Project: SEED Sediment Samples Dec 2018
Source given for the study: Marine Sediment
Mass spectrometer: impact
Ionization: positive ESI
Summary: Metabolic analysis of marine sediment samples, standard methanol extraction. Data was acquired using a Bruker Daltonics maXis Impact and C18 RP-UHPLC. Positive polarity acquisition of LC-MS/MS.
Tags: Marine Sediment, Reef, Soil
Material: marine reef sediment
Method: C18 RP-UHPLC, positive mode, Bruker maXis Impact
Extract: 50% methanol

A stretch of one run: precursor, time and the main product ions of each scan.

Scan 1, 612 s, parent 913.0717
m_z <- c(158.960, 200.948, 216.917, 226.947, 310.926, 320.860, 336.918, 352.887, 362.923, 368.877, 370.877, 378.911, 404.917, 410.859, 430.912, 436.864, 437.880, 446.893, 472.898, 504.842, 506.845, 514.786, 540.876, 640.949, 772.455, 772.954, 773.460, 846.530, 847.031, 847.535, 881.560, 882.060, 882.558, 883.571, 911.554, 913.073)
i <- c(11.15, 8.14, 4.85, 20.19, 4.23, 1.22, 8.32, 1.34, 2.22, 2.40, 2.98, 2.04, 1.96, 1.53, 1.77, 2.48, 1.64, 1.28, 1.40, 1.22, 1.37, 1.63, 1.50, 1.36, 6.74, 3.09, 1.78, 4.66, 5.15, 3.20, 4.83, 4.99, 3.87, 1.36, 1.67, 100.00)

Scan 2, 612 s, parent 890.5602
m_z <- c(90.974, 158.961, 200.949, 216.919, 218.918, 226.948, 227.950, 243.934, 286.899, 310.925, 336.923, 342.873, 344.867, 352.891, 354.886, 362.916, 378.904, 410.852, 412.845, 420.877, 422.872, 430.897, 446.895, 480.835, 548.814, 750.436, 750.944, 751.441, 825.030, 825.519, 848.198, 854.541, 859.541, 860.042, 887.565, 890.557)
i <- c(1.62, 7.78, 4.94, 7.97, 3.05, 21.41, 2.46, 1.41, 1.32, 2.67, 1.42, 2.10, 1.46, 7.57, 1.35, 3.04, 1.44, 3.05, 2.74, 3.16, 1.26, 1.78, 2.49, 2.08, 1.81, 6.58, 4.24, 1.54, 2.16, 1.81, 1.39, 1.55, 3.16, 3.48, 1.48, 100.00)

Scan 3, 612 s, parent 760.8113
m_z <- c(158.963, 200.946, 216.919, 218.917, 226.947, 336.921, 352.892, 354.888, 362.918, 420.874, 422.872, 430.910, 757.528, 758.481, 758.984)
i <- c(31.18, 8.54, 45.56, 17.18, 100.00, 6.03, 24.78, 5.60, 9.66, 14.01, 4.83, 5.91, 11.72, 9.59, 8.79)

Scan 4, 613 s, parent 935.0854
m_z <- c(90.975, 158.961, 200.949, 216.917, 218.916, 226.948, 294.936, 320.864, 326.891, 336.920, 352.887, 362.917, 394.901, 404.908, 430.906, 456.832, 470.806, 525.828, 592.806, 794.477, 794.971, 795.474, 847.042, 847.547, 868.541, 869.060, 869.547, 870.055, 903.565, 904.074, 931.111, 931.613, 931.905, 932.121, 932.596, 935.085)
i <- c(8.03, 17.78, 12.14, 11.01, 4.00, 50.99, 4.06, 3.92, 3.44, 7.84, 3.28, 7.45, 3.28, 6.64, 6.75, 4.97, 2.89, 2.81, 3.42, 3.20, 7.45, 4.06, 2.53, 2.61, 11.01, 10.03, 6.00, 2.42, 7.06, 5.08, 2.72, 4.89, 3.53, 3.89, 4.64, 100.00)

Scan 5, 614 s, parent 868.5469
m_z <- c(90.974, 158.961, 200.949, 216.922, 218.916, 226.948, 284.908, 294.930, 326.893, 336.925, 342.861, 362.919, 388.843, 394.875, 404.910, 430.905, 456.833, 462.872, 470.803, 472.893, 504.849, 530.852, 728.426, 728.936, 729.424, 803.014, 803.506, 832.537, 837.531, 838.028, 838.533, 847.538, 847.879, 848.541, 865.531, 868.545)
i <- c(3.62, 11.45, 15.52, 7.24, 2.38, 45.26, 2.49, 2.49, 3.15, 5.79, 2.96, 11.74, 3.04, 7.03, 6.67, 6.79, 3.31, 3.33, 2.57, 2.67, 2.83, 3.62, 8.04, 5.50, 3.04, 3.44, 3.20, 2.43, 10.21, 3.91, 4.71, 3.62, 3.83, 2.83, 2.62, 100.00)

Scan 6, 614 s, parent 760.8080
m_z <- c(90.975, 158.962, 200.947, 216.920, 218.916, 226.947, 284.907, 294.938, 352.892, 354.891, 362.918, 420.875, 422.871, 430.909, 757.013, 757.520, 758.483, 758.984)
i <- c(8.71, 17.11, 6.55, 46.88, 14.12, 100.00, 5.13, 5.08, 25.93, 6.57, 7.57, 17.90, 4.27, 7.18, 13.88, 15.01, 19.40, 15.84)

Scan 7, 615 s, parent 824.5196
m_z <- c(90.974, 158.960, 200.948, 208.892, 216.921, 218.917, 226.947, 227.953, 294.932, 300.894, 307.256, 336.922, 352.893, 362.919, 368.877, 412.853, 420.880, 422.878, 430.899, 488.865, 556.851, 684.404, 684.904, 685.411, 758.484, 787.496, 788.008, 788.513, 793.506, 803.527, 821.525, 822.531, 824.520)
i <- c(10.38, 22.74, 11.56, 3.96, 48.85, 18.92, 81.01, 8.26, 6.13, 3.78, 4.67, 13.92, 18.46, 6.79, 3.82, 4.67, 30.59, 7.22, 6.89, 10.52, 4.01, 12.93, 12.70, 8.92, 4.62, 4.48, 9.95, 6.60, 5.57, 3.68, 5.99, 6.94, 100.00)

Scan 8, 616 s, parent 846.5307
m_z <- c(90.976, 158.960, 200.949, 216.919, 218.916, 226.949, 232.907, 242.937, 268.932, 294.935, 310.926, 336.923, 352.889, 368.881, 378.907, 394.875, 404.908, 410.855, 420.876, 436.866, 446.899, 504.854, 506.859, 514.884, 540.891, 572.834, 706.419, 780.495, 809.516, 810.015, 810.518, 811.026, 815.512, 816.520, 844.550, 846.535)
i <- c(17.79, 34.30, 79.30, 45.21, 11.78, 81.49, 9.09, 12.02, 7.04, 6.24, 18.58, 34.30, 18.10, 12.41, 16.52, 8.22, 11.62, 8.78, 9.56, 19.06, 8.78, 7.43, 7.98, 10.28, 6.24, 8.22, 7.82, 10.36, 18.81, 6.72, 6.64, 8.94, 12.73, 13.20, 8.14, 100.00)

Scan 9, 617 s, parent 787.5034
m_z <- c(90.977, 158.958, 174.949, 200.949, 216.920, 218.915, 226.948, 242.938, 310.923, 320.858, 344.862, 352.891, 378.812, 378.909, 446.902, 447.900, 514.793, 514.879, 756.511, 757.009, 784.475, 785.495, 785.847, 787.502)
i <- c(11.42, 32.86, 16.10, 35.79, 52.78, 22.18, 82.67, 6.29, 33.45, 5.78, 6.88, 6.88, 10.47, 40.41, 11.20, 9.59, 6.37, 7.03, 6.15, 7.39, 9.37, 9.66, 8.71, 100.00)

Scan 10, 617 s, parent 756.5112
m_z <- c(80.947, 90.977, 158.961, 200.950, 216.919, 218.915, 226.948, 284.906, 294.938, 336.915, 352.893, 362.922, 412.849, 420.878, 422.872, 430.906, 712.374, 721.464, 721.970, 753.480, 753.993, 754.498, 754.796, 756.514)
i <- c(4.04, 5.99, 31.62, 11.08, 45.61, 15.89, 100.00, 4.13, 4.39, 6.56, 28.98, 6.21, 4.26, 18.98, 5.47, 9.30, 4.21, 4.47, 4.30, 8.39, 6.34, 5.34, 6.08, 73.34)

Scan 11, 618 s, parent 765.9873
m_z <- c(90.976, 158.961, 200.950, 216.918, 218.916, 226.948, 310.918, 354.888, 362.919, 422.884, 430.906, 763.483, 763.805, 765.994)
i <- c(7.28, 23.73, 11.30, 13.00, 19.43, 100.00, 4.48, 9.31, 15.95, 4.19, 4.19, 4.37, 4.33, 50.59)

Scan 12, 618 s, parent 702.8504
m_z <- c(90.976, 158.961, 200.948, 226.948, 227.950, 294.936, 362.917, 430.904, 699.458, 699.953, 700.457)
i <- c(4.51, 20.74, 8.47, 100.00, 4.05, 5.22, 16.81, 4.05, 11.94, 12.95, 10.08)
